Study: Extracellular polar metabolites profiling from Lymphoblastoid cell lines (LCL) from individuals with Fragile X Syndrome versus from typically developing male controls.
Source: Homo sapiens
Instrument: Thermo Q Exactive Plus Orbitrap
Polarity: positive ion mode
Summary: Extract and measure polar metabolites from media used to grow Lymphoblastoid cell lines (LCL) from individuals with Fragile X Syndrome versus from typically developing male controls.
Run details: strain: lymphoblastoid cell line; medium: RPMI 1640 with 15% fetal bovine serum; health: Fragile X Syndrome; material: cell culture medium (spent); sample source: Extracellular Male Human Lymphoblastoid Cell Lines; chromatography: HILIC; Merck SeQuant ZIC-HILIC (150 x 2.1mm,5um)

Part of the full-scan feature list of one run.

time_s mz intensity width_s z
745 130.050 1.6e6 9 -
745 84.045 5.5e5 9 -
748 116.071 2.1e6 19 -
748 118.086 1.3e6 7 1
748 147.076 1.1e6 6 -
748 132.077 9.2e5 9 -
748 114.066 6.6e5 6 -
748 100.112 4.8e5 131 -
750 88.076 5.7e6 26 -
751 90.092 5.4e5 28 -
753 74.097 1.2e7 31 -
753 72.081 1.2e6 73 -
753 234.077 4.6e5 26 -
754 191.102 6.8e5 17 1
756 147.113 1.3e7 17 1
756 130.086 1.0e7 17 1
756 148.116 9.7e5 16 1
756 129.102 5.6e5 22 1
756 191.076 5.2e5 20 1
758 84.081 5.0e6 10 -
763 88.076 5.2e6 7 -
763 90.092 5.8e5 17 -
767 123.040 2.0e6 22 -
772 158.092 6.3e5 7 -
774 130.097 8.8e5 7 -
779 74.097 1.4e7 6 -
782 74.097 1.3e7 6 -
782 116.071 1.6e6 13 -
782 219.082 6.5e5 33 -
782 139.123 4.8e5 46 -
783 175.126 8.8e5 22 -
783 70.066 5.9e5 19 1
785 349.230 1.3e6 17 1
786 175.119 1.5e8 25 1
786 219.108 3.8e6 19 1
786 176.116 2.3e6 26 1
786 130.097 2.0e6 14 -
786 158.092 1.9e6 20 1
786 371.212 1.3e6 19 1
787 115.123 1.5e6 22 -
787 386.206 8.6e5 25 1
789 123.040 1.8e6 9 -
789 112.087 4.7e5 14 -
790 88.076 6.0e6 25 -
790 197.101 2.0e6 30 -
790 175.127 1.0e6 19 -
790 177.123 5.3e5 23 1
792 70.066 5.7e5 19 -
793 72.081 1.3e6 33 -
796 130.097 1.6e6 6 -
796 112.087 7.1e5 9 -
799 74.097 1.3e7 10 -
799 90.092 6.5e5 29 -
802 104.107 4.7e5 20 -
803 74.097 1.3e7 6 -
803 127.098 4.8e5 98 -
808 139.123 4.2e5 22 -
809 88.076 5.6e6 12 -
809 70.066 4.5e5 7 -
815 189.134 1.2e6 20 1
817 74.097 1.3e7 9 -
817 123.040 2.1e6 39 -
817 112.087 1.3e6 19 1
819 72.081 1.2e6 85 -
821 88.076 5.6e6 9 -
825 74.097 1.3e7 9 1
825 100.112 4.3e5 12 -
827 139.123 4.4e5 50 -
830 88.076 5.7e6 13 -
834 74.097 1.3e7 6 -
838 123.040 2.1e6 10 -
838 112.087 9.7e5 18 -
840 74.097 1.3e7 9 -
840 88.076 6.0e6 16 -
840 125.071 4.5e5 141 -
846 123.040 2.1e6 9 -
847 74.097 1.2e7 10 1
855 123.040 2.1e6 15 1
857 125.071 4.4e5 6 -
865 74.097 1.3e7 25 -
865 88.076 5.8e6 15 -
869 123.040 2.1e6 13 -
871 115.123 1.1e6 18 -
875 88.076 5.7e6 4 -
879 125.071 4.4e5 22 -
879 100.112 4.4e5 26 -
885 88.076 6.1e6 28 -
888 74.097 1.3e7 18 -
888 125.071 4.8e5 22 -
890 171.149 2.9e6 196 -
890 123.040 2.1e6 16 -
891 74.097 1.2e7 6 -
903 88.076 6.2e6 4 -
904 72.081 9.6e5 31 -
906 74.097 1.3e7 6 -
909 88.076 6.1e6 19 -
910 74.097 1.2e7 6 -
917 74.097 1.4e7 19 -
919 88.076 6.3e6 23 -
919 123.040 2.1e6 26 -
